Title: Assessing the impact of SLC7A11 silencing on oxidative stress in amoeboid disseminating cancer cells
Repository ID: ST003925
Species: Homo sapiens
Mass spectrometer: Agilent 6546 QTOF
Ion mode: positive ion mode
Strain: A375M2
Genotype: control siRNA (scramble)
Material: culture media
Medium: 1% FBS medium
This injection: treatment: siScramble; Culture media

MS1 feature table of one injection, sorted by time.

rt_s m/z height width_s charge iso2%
556 345.073 2.1e4 7 1 -
556 105.044 2.0e4 8 - -
556 696.998 1.8e4 8 1 -
556 543.015 1.4e4 8 1 -
556 121.064 1.3e4 7 - -
556 651.192 1.3e4 5 1 -
556 118.064 1.3e4 10 - -
556 108.055 1.2e4 8 - -
556 162.090 1.1e4 9 - -
556 635.224 1.1e4 5 1 -
556 558.983 1.0e4 9 - -
556 375.100 8.1e3 7 1 -
556 734.944 7.3e3 9 - -
556 137.058 7.0e3 8 - -
556 204.038 6.9e3 6 - -
556 117.056 6.9e3 9 - -
556 849.131 6.2e3 8 - -
556 118.040 6.2e3 8 - -
556 289.116 5.2e3 10 - -
556 116.048 5.2e3 6 - -
557 243.169 2.2e4 5 - -
557 106.064 1.4e4 8 - -
557 827.155 1.3e4 8 1 -
557 422.138 1.2e4 6 - -
557 346.137 1.1e4 5 - -
557 471.351 1.0e4 5 - -
557 372.174 6.4e3 9 - -
557 564.999 5.6e3 9 - -
558 289.174 2.8e4 5 - -
559 408.182 1.2e4 6 - -
559 599.386 5.6e3 7 2 -
560 388.252 6.9e3 5 - -
561 309.091 3.5e4 5 1 21
561 379.955 3.4e4 6 1 -
561 122.044 2.7e4 6 - -
561 395.920 2.2e4 6 - -
561 237.089 2.2e4 5 - -
561 353.066 2.0e4 5 - -
561 309.103 1.4e4 5 - -
561 128.001 1.2e4 6 - -
561 347.050 1.2e4 5 - -
561 222.114 1.2e4 4 - -
561 100.010 1.2e4 6 - -
561 331.073 1.1e4 5 - -
561 281.078 9.2e3 6 - -
561 182.020 8.6e3 7 - -
561 143.995 8.0e3 6 - -
561 363.978 7.7e3 6 - -
561 124.060 7.6e3 6 - -
561 538.977 7.5e3 5 - -
561 385.971 7.3e3 5 - -
561 212.038 7.1e3 6 - -
561 155.153 6.4e3 9 - -
561 468.125 6.0e3 4 - -
561 555.917 5.8e3 6 - -
561 457.262 5.7e3 9 - -
561 544.992 5.5e3 4 - -
561 223.109 5.4e3 4 - -
561 518.106 5.3e3 4 - -
562 401.937 1.4e4 6 - -
562 341.996 1.0e4 6 - -
562 571.882 7.0e3 8 - -
562 577.899 6.6e3 6 - -
562 204.002 6.0e3 5 - -
562 407.953 5.3e3 6 - -
564 114.090 3.1e4 10 1 -
564 316.209 2.4e4 5 1 -
565 298.868 1.1e4 19 - -
566 406.169 1.2e4 6 - -
566 425.211 6.4e3 5 - -
567 187.095 3.5e4 6 1 -
567 243.086 2.9e4 5 1 -
567 249.155 1.8e4 10 - -
567 543.015 1.5e4 9 1 -
567 591.052 7.7e3 6 - -
567 116.048 5.7e3 8 - -
567 413.060 5.4e3 9 - -
567 300.153 5.4e3 10 - -
567 269.109 5.3e3 8 - -
568 635.226 2.9e4 8 - -
568 147.043 2.5e4 8 1 -
568 106.064 1.6e4 9 - -
568 105.044 1.5e4 10 - -
568 407.185 1.2e4 8 1 -
568 558.983 1.2e4 10 1 -
568 322.135 1.0e4 8 - -
568 198.064 5.6e3 5 - -
568 734.944 5.6e3 9 - -
568 107.071 5.6e3 9 - -
569 345.075 2.7e4 10 1 -
569 375.101 7.3e3 11 - -
569 118.040 7.0e3 9 - -
569 374.915 7.0e3 22 - -
569 133.051 5.9e3 9 - -
569 145.064 5.5e3 10 - -
569 695.640 5.4e3 6 - -
569 865.102 5.3e3 8 - -
570 289.173 2.2e4 5 - -
570 251.101 2.0e4 6 - -
570 696.998 1.7e4 10 1 -
570 108.055 1.6e4 9 - -
570 651.192 1.5e4 8 1 -
570 279.132 1.3e4 9 - -
570 118.064 1.2e4 10 - -
570 657.206 1.0e4 7 1 -
570 391.078 7.8e3 9 - -
570 120.051 7.2e3 8 - -
571 120.043 3.4e4 9 - -
571 130.158 2.1e4 6 - -
571 165.062 2.0e4 9 1 -
571 827.155 1.5e4 8 - -
571 146.059 1.5e4 10 1 -
571 696.533 1.4e4 5 - -
571 636.229 1.2e4 8 - -
571 162.090 1.1e4 9 - -
571 505.059 9.7e3 9 1 32
571 298.116 9.6e3 4 - -
571 121.064 9.0e3 9 - -
571 718.977 8.3e3 10 - -
571 527.049 7.4e3 10 - -
571 117.056 5.9e3 10 - -
571 849.130 5.8e3 8 1 -
571 394.101 5.5e3 6 - -
571 301.083 5.3e3 9 - -
572 587.197 2.1e4 6 1 -
572 593.213 1.3e4 6 1 -
572 763.160 9.5e3 7 1 -
572 291.093 9.1e3 6 - -
572 571.221 7.5e3 5 - -
572 609.178 5.9e3 6 - -
572 919.461 5.2e3 4 - -
573 124.075 2.8e4 7 - -
573 141.065 2.1e4 8 - -
573 155.080 1.6e4 9 - -
573 101.070 1.1e4 7 - -
573 179.116 1.0e4 8 - -
573 113.070 9.6e3 9 - -
573 290.100 9.4e3 6 1 -
573 857.318 9.1e3 6 - -
573 453.205 9.0e3 5 - -
573 615.197 8.4e3 5 - -
573 244.095 7.7e3 5 - -
573 374.909 6.9e3 11 - -
573 327.083 6.7e3 7 - -
573 790.207 6.4e3 4 - -
573 152.996 6.3e3 12 - -
573 829.322 5.8e3 4 - -
573 785.137 5.5e3 6 - -
574 523.203 3.1e4 5 1 -
574 215.137 3.0e4 7 1 -
574 529.219 3.0e4 6 1 -
574 551.202 2.9e4 5 1 -
574 479.022 1.7e4 8 - -
574 303.069 1.4e4 6 - -
574 110.059 1.4e4 8 - -
574 311.106 1.2e4 7 1 -
574 144.101 1.1e4 12 - -
574 633.002 9.6e3 9 - -
574 441.063 9.1e3 7 - -
574 494.988 9.1e3 7 - -
574 507.227 8.8e3 5 1 -
574 566.841 8.6e3 50 - -
574 545.186 8.3e3 5 - -
574 815.308 8.2e3 5 - -
574 699.165 8.2e3 5 - -
574 790.404 7.7e3 6 - -
574 432.276 7.5e3 6 - -
574 787.307 7.1e3 4 - -
574 809.292 7.0e3 4 - -
574 115.086 6.8e3 8 - -
574 197.362 6.6e3 6 - -
574 267.063 6.1e3 6 - -
574 721.145 5.7e3 5 - -
574 195.111 5.5e3 11 - -
574 152.069 5.4e3 18 - -
574 127.122 5.1e3 6 - -
575 169.096 2.1e4 7 - -
575 825.296 1.8e4 4 1 -
575 555.175 1.7e4 5 - -
575 583.174 1.4e4 4 - -
575 561.191 1.2e4 5 - -
575 555.218 1.2e4 5 1 -
575 144.080 9.3e3 6 - -
575 539.198 8.7e3 5 - -
575 580.163 7.0e3 12 1 -
575 199.069 6.9e3 7 - -
575 847.281 6.8e3 4 - -
575 731.137 6.6e3 5 - -
575 128.069 6.2e3 12 - -
575 654.982 5.6e3 7 - -
575 281.090 5.6e3 6 - -
575 577.157 5.4e3 4 - -
576 489.013 2.8e4 6 1 -
576 558.182 2.4e4 11 1 12
576 247.109 2.2e4 7 1 -
576 202.051 1.7e4 7 - -
576 139.085 1.4e4 7 - -
576 199.106 1.3e4 7 - -
576 510.994 1.1e4 6 - -
576 664.975 8.5e3 6 - -
576 153.064 8.0e3 6 - -
576 176.072 7.1e3 8 - -
576 686.954 6.0e3 6 - -
576 276.119 5.8e3 8 - -
576 473.035 5.7e3 7 - -
576 337.025 5.5e3 8 - -
576 207.042 5.2e3 7 - -
577 340.257 1.3e4 5 - -
577 313.051 9.8e3 6 - -
577 110.008 7.0e3 91 - -
577 526.960 6.7e3 6 - -
578 289.173 3.5e4 9 1 -
578 611.481 2.0e4 5 1 -
578 216.121 1.8e4 8 - -
578 422.138 1.7e4 6 1 16
578 669.485 1.6e4 5 - -
578 194.116 1.2e4 5 - -
578 272.183 8.3e3 3 - -
578 170.116 7.3e3 8 - -
579 243.168 2.7e4 8 1 -
579 633.463 8.4e3 5 - -
579 277.077 6.0e3 5 - -
579 213.071 5.4e3 5 - -
580 147.054 6.1e3 4 - -
581 266.136 2.3e4 6 1 -
581 147.091 1.6e4 5 - -
581 298.868 1.3e4 20 - -
581 109.942 7.3e3 26 - -
581 282.891 6.9e3 19 - -
581 304.885 6.3e3 18 - -
582 451.211 1.3e4 8 1 -
582 239.965 9.0e3 34 - -
582 258.880 8.0e3 24 - -
582 492.193 7.5e3 5 - -
583 302.890 5.6e3 46 - -
584 428.826 2.1e4 32 - -
584 594.362 1.5e4 4 2 -
584 196.035 1.4e4 6 1 -
584 513.104 8.8e3 9 - -
584 174.053 8.0e3 6 - -
584 732.444 6.0e3 5 1 -
584 529.199 5.6e3 19 - -
584 903.297 5.4e3 5 - -
585 187.095 1.8e4 5 - -
585 281.093 1.6e4 6 1 -
585 214.926 1.5e4 14 - -
585 146.026 1.2e4 6 - -
585 476.302 1.1e4 5 - -
585 100.021 8.3e3 5 - -
585 303.075 6.8e3 6 - -
586 375.062 6.4e3 5 - -
587 240.121 2.2e4 6 1 -
587 235.073 7.5e3 6 - -
587 555.219 6.2e3 5 - -
588 116.940 2.7e4 31 - -
588 117.930 1.2e4 29 - -
588 374.902 9.9e3 35 - -
588 218.888 9.0e3 28 - -
588 246.933 7.8e3 48 - -
589 102.925 2.8e4 28 - -
589 316.976 2.0e4 6 1 -
589 322.993 2.0e4 5 - -
590 169.075 3.6e4 5 1 -
590 212.088 1.6e4 6 - -
591 215.124 2.1e4 10 - -
591 198.939 1.7e4 55 1 -
591 619.411 1.2e4 5 1 -
591 118.927 6.7e3 32 - -
592 196.915 1.1e4 28 - -
592 158.968 5.9e3 20 - -
593 385.242 3.1e4 5 - -
593 610.803 5.9e3 36 - -
593 209.126 5.5e3 8 - -
594 528.197 1.5e4 19 - -
594 300.214 1.2e4 5 - -
594 495.238 9.8e3 7 1 -
594 450.807 8.7e3 24 - -
595 413.248 6.8e3 5 - -
595 174.877 5.3e3 30 - -
595 245.134 5.2e3 5 - -
596 180.929 1.7e4 31 1 -
596 434.842 1.3e4 30 - -
596 239.123 1.2e4 6 - -
596 520.329 1.1e4 5 - -
596 334.220 1.0e4 7 - -
596 422.103 8.0e3 7 1 -
596 237.003 5.6e3 10 - -
597 281.093 2.3e4 6 1 -
597 513.104 2.2e4 10 1 -
597 382.925 2.0e4 13 - -
597 388.942 1.7e4 9 - -
597 100.020 1.3e4 6 - -
597 146.026 1.3e4 6 - -
597 252.863 8.5e3 31 - -
597 303.075 8.5e3 6 - -
597 456.823 8.0e3 26 - -
597 245.057 6.1e3 9 - -
597 247.073 5.4e3 7 - -
597 102.942 5.3e3 49 - -
598 125.026 2.2e4 13 - -
598 157.016 1.5e4 13 - -
598 210.042 1.1e4 12 - -
598 118.946 7.2e3 26 - -
598 350.983 7.0e3 10 - -
598 136.930 6.5e3 30 - -
598 540.985 6.3e3 7 - -
599 321.060 3.4e4 11 1 -
599 366.959 3.2e4 11 1 -
599 473.103 1.8e4 8 1 -
599 126.935 1.3e4 27 - -
599 114.127 1.1e4 5 - -
599 169.016 1.1e4 12 - -
599 327.076 6.4e3 9 - -
599 625.148 6.4e3 7 - -
599 479.120 6.2e3 7 - -
599 305.082 5.9e3 6 - -
599 588.825 5.9e3 9 - -
599 288.178 5.2e3 4 - -
600 242.915 1.4e4 21 - -
600 467.088 7.0e3 9 - -
600 189.068 6.1e3 5 - -
600 609.305 5.3e3 4 - -
601 385.241 3.4e4 5 1 -
601 114.036 2.7e4 6 - -
601 130.085 2.7e4 6 - -
601 322.174 2.4e4 6 1 -
601 147.111 1.9e4 6 - -
601 509.214 1.6e4 7 - -
601 217.062 1.5e4 6 - -
601 204.133 1.2e4 6 - -
601 203.080 1.1e4 6 - -
601 202.030 8.2e3 4 - -
601 220.040 7.4e3 6 - -
601 519.155 7.0e3 6 - -
601 141.101 6.9e3 6 - -
601 695.116 6.8e3 6 - -
601 109.049 6.5e3 12 - -
601 525.170 6.3e3 6 - -
601 431.919 5.5e3 5 - -
602 490.171 3.5e4 6 1 8
602 227.101 2.6e4 7 1 -
602 313.052 1.8e4 7 - -
602 105.044 1.8e4 9 - -
602 182.108 1.4e4 7 - -
602 247.109 1.3e4 7 - -
602 284.145 1.3e4 5 - -
602 218.011 1.3e4 11 - -
602 202.051 1.1e4 7 - -
602 199.106 9.7e3 7 - -
602 664.976 9.4e3 6 - -
602 176.071 8.8e3 6 - -
602 593.163 8.4e3 5 - -
602 174.021 8.2e3 11 - -
602 615.145 8.2e3 4 - -
602 686.954 7.3e3 6 - -
602 110.070 6.2e3 6 - -
602 207.042 6.1e3 6 - -
602 473.036 6.0e3 7 - -
603 139.086 1.8e4 6 - -
603 359.032 1.6e4 22 1 -
603 510.994 1.4e4 8 1 -
603 465.094 1.4e4 7 1 -
603 267.118 1.2e4 8 - -
603 393.973 1.2e4 12 - -
603 443.112 1.0e4 6 - -
603 526.960 8.7e3 6 - -
603 110.059 8.6e3 11 - -
603 313.060 8.1e3 7 - -
603 617.139 7.9e3 5 - -
603 153.065 7.7e3 5 - -
603 532.976 7.5e3 6 - -
603 587.146 6.8e3 6 - -
603 732.498 6.7e3 4 - -
603 609.129 6.3e3 5 - -
603 471.111 6.1e3 7 - -
604 416.224 9.0e3 6 - -
604 295.124 8.7e3 4 - -
604 539.263 8.2e3 6 - -
604 518.290 7.9e3 6 - -
604 374.915 6.5e3 14 - -
604 770.630 6.0e3 5 3 -
604 264.046 5.8e3 15 - -
604 199.070 5.5e3 10 - -
605 1146.960 1.0e4 5 2 -
605 599.182 7.5e3 5 - -
605 453.340 7.4e3 6 - -
605 564.354 6.9e3 4 - -
605 496.309 6.4e3 5 - -
605 1135.971 6.3e3 4 2 -
606 632.146 1.8e4 7 1 28
606 447.138 1.4e4 6 - -
606 597.189 1.0e4 4 - -
606 591.174 9.7e3 4 - -
606 591.894 8.8e3 7 3 -
606 453.155 7.8e3 6 - -
606 585.284 6.6e3 5 - -
606 654.128 6.3e3 6 - -
606 298.117 5.2e3 4 - -
607 868.360 3.1e4 7 2 -
607 425.156 2.1e4 7 1 -
